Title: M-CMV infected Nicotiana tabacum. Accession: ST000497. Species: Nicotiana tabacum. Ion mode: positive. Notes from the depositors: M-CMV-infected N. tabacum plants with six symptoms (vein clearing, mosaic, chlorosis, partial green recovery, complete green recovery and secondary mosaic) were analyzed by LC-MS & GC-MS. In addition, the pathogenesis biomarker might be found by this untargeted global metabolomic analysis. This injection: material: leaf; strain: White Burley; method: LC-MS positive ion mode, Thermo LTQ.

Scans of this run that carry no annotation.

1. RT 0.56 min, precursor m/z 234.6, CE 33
strong (>30%): 216.0 217.0
medium (5-30%): 189.0 207.1 188.1 201.8 202.9 191.0 184.1
weak (<5%): 206.0 221.0 84.9 187.4 179.0 157.0 163.1 219.9 161.1 175.1 143.9 185.1 160.1 205.0 218.3 162.3 172.1

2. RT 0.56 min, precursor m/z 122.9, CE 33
strong (>30%): 104.8
weak (<5%): 122.9

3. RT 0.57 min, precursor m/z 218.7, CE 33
strong (>30%): 200.9 218.8

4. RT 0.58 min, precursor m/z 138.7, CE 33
strong (>30%): 120.9 92.8
medium (5-30%): 129.4 119.8 68.8 95.1 111.0 109.9 82.9
weak (<5%): 130.4 121.9 94.1 81.0 108.4 109.2 103.1 97.1 131.0 127.9 124.0 100.9 98.8 126.9

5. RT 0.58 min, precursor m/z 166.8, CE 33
strong (>30%): 148.9
medium (5-30%): 134.9 166.6
weak (<5%): 120.9 139.0 123.0

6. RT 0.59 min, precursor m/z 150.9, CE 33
strong (>30%): 132.9
medium (5-30%): 150.9
weak (<5%): 123.1

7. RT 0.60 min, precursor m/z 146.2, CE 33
strong (>30%): 129.0 71.8
medium (5-30%): 74.8 114.8 112.0 100.8 146.2
weak (<5%): 132.9 130.0 58.0 127.0 128.1 118.9

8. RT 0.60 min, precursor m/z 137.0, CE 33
strong (>30%): 117.9 136.9 118.9
medium (5-30%): 93.0 108.2 108.9 81.0 89.8 117.3 94.9
weak (<5%): 91.0 88.8 69.1 105.8 103.9 116.0 106.9 102.9 94.0

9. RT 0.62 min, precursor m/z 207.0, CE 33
strong (>30%): 122.8

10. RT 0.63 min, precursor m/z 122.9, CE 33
strong (>30%): 122.8
weak (<5%): 104.9 91.0

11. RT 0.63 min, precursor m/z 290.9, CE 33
strong (>30%): 206.8
weak (<5%): 122.9

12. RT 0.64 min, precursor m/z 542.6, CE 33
strong (>30%): 458.7
medium (5-30%): 290.8 458.1 374.5
weak (<5%): 207.0

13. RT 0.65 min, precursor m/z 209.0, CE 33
strong (>30%): 191.9 191.0
medium (5-30%): 124.9 123.0 193.1
weak (<5%): 123.9 94.9

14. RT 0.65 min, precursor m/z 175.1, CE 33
strong (>30%): 158.0 157.0 115.9 60.0 130.1
medium (5-30%): 159.2 112.0 70.0
weak (<5%): 140.0 114.2 117.1 115.1 131.1 72.0 132.9

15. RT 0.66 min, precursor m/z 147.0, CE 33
strong (>30%): 129.9
weak (<5%): 101.1

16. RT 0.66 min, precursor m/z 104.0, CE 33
strong (>30%): 103.9

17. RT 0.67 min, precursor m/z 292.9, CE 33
strong (>30%): 147.0
medium (5-30%): 130.1

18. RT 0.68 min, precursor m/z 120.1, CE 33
strong (>30%): 101.9 73.9 120.0

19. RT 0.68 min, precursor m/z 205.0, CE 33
strong (>30%): 187.1 170.0
medium (5-30%): 186.2 169.0
weak (<5%): 188.0 152.0

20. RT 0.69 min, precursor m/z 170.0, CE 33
strong (>30%): 152.0 77.9
medium (5-30%): 73.9 151.0 122.9 141.0 134.1 153.1 102.0
weak (<5%): 55.9 79.0 170.1 71.9 124.0 142.0 156.1 88.9 132.8 150.4 125.1 99.9 75.0

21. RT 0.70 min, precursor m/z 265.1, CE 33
strong (>30%): 121.9 144.0
weak (<5%): 156.0 247.2 246.2

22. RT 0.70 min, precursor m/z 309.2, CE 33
strong (>30%): 291.2
medium (5-30%): 273.1
weak (<5%): 274.1 292.2 225.1

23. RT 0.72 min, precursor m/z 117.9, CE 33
strong (>30%): 118.0 99.9
medium (5-30%): 86.9 100.9
weak (<5%): 99.1

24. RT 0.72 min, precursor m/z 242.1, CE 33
strong (>30%): 79.9
weak (<5%): 223.1

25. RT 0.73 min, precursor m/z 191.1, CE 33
strong (>30%): 173.1 174.1
medium (5-30%): 61.9
weak (<5%): 128.0

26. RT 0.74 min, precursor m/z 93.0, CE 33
strong (>30%): 74.8 92.8
medium (5-30%): 56.9

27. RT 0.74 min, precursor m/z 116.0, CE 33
strong (>30%): 115.9 69.8
weak (<5%): 97.0

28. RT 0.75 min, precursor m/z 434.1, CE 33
strong (>30%): 417.0 255.0
weak (<5%): 415.5 162.8

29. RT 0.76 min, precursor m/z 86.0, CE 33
strong (>30%): 85.9
medium (5-30%): 84.9

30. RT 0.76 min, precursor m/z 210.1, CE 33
strong (>30%): 193.0

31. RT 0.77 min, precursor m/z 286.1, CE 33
strong (>30%): 123.9
medium (5-30%): 250.9
weak (<5%): 269.0

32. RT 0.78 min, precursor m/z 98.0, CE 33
strong (>30%): 97.9
weak (<5%): 97.0

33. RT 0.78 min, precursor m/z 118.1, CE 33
strong (>30%): 101.0 117.9
medium (5-30%): 100.2
weak (<5%): 99.1

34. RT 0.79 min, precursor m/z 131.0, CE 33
strong (>30%): 113.9
medium (5-30%): 130.9
weak (<5%): 71.9

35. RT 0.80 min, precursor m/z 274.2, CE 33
strong (>30%): 199.1
medium (5-30%): 200.1
weak (<5%): 145.1 169.1 256.1

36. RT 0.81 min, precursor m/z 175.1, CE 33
strong (>30%): 111.9 128.9 157.0
medium (5-30%): 128.1
weak (<5%): 83.9 158.1 115.0 70.0 139.9 116.0

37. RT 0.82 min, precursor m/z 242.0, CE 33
strong (>30%): 224.0
medium (5-30%): 224.9 206.8 188.9 223.2
weak (<5%): 79.9 205.1

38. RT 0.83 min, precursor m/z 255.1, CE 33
strong (>30%): 123.0

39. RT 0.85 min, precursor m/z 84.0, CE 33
strong (>30%): 84.0

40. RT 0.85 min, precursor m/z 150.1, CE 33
strong (>30%): 150.0
medium (5-30%): 123.0 131.9 131.1 132.9 122.1 121.0
weak (<5%): 103.0 130.2 104.0 106.9 105.0 102.0 113.1 114.0 118.9 72.9
